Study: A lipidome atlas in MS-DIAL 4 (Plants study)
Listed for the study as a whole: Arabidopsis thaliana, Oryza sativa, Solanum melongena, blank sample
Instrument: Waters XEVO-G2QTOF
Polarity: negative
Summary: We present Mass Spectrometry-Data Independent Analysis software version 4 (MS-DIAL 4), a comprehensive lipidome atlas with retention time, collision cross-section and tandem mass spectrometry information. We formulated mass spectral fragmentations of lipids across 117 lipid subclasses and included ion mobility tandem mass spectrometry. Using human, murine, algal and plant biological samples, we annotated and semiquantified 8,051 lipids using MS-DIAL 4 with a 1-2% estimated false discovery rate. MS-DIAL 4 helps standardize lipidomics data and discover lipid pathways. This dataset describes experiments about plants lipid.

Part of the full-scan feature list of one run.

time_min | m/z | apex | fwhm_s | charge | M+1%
4.68 | 123.056 | 4.6e2 | 4 | - | -
4.69 | 970.529 | 5.4e2 | 3 | - | -
4.69 | 935.506 | 5.2e2 | 4 | - | -
4.69 | 805.566 | 3.4e2 | 5 | - | -
4.69 | 666.411 | 3.1e2 | 4 | - | -
4.69 | 827.633 | 2.8e2 | 3 | - | -
4.69 | 947.535 | 2.3e2 | 6 | - | -
4.70 | 695.475 | 6.5e2 | 7 | - | -
4.70 | 693.446 | 5.7e2 | 6 | - | -
4.70 | 829.582 | 4.0e2 | 11 | - | -
4.70 | 144.882 | 4.0e2 | 13 | - | -
4.70 | 924.610 | 3.5e2 | 6 | - | -
4.70 | 870.565 | 3.2e2 | 5 | - | -
4.70 | 231.932 | 3.1e2 | 7 | - | -
4.71 | 800.554 | 4.0e2 | 4 | - | -
4.72 | 200.857 | 3.6e2 | 9 | - | -
4.72 | 839.594 | 3.4e2 | 4 | - | -
4.73 | 575.411 | 5.0e2 | 6 | - | -
4.73 | 221.843 | 2.3e2 | 7 | - | -
4.75 | 1275.884 | 6.1e2 | 4 | - | -
4.75 | 219.845 | 5.2e2 | 5 | - | -
4.75 | 1018.540 | 4.2e2 | 4 | - | -
4.75 | 866.608 | 2.6e2 | 6 | - | -
4.76 | 1051.432 | 5.1e2 | 4 | - | -
4.76 | 691.438 | 3.2e2 | 8 | - | -
4.76 | 694.451 | 2.9e2 | 8 | - | -
4.78 | 197.805 | 4.7e2 | 9 | - | -
4.78 | 875.528 | 4.5e2 | 5 | - | -
4.78 | 195.812 | 4.0e2 | 10 | - | -
4.78 | 976.511 | 2.9e2 | 8 | - | -
4.78 | 134.895 | 2.5e2 | 15 | - | -
4.78 | 1035.545 | 2.4e2 | 7 | - | -
4.78 | 972.530 | 2.4e2 | 8 | - | -
4.80 | 320.717 | 2.4e2 | 26 | - | -
4.82 | 1040.535 | 2.9e2 | 5 | - | -
4.83 | 485.287 | 3.7e2 | 8 | - | -
4.83 | 992.504 | 3.6e2 | 6 | - | -
4.83 | 106.039 | 3.0e2 | 11 | - | -
4.85 | 943.576 | 4.6e2 | 7 | - | -
4.85 | 944.668 | 3.9e2 | 8 | - | -
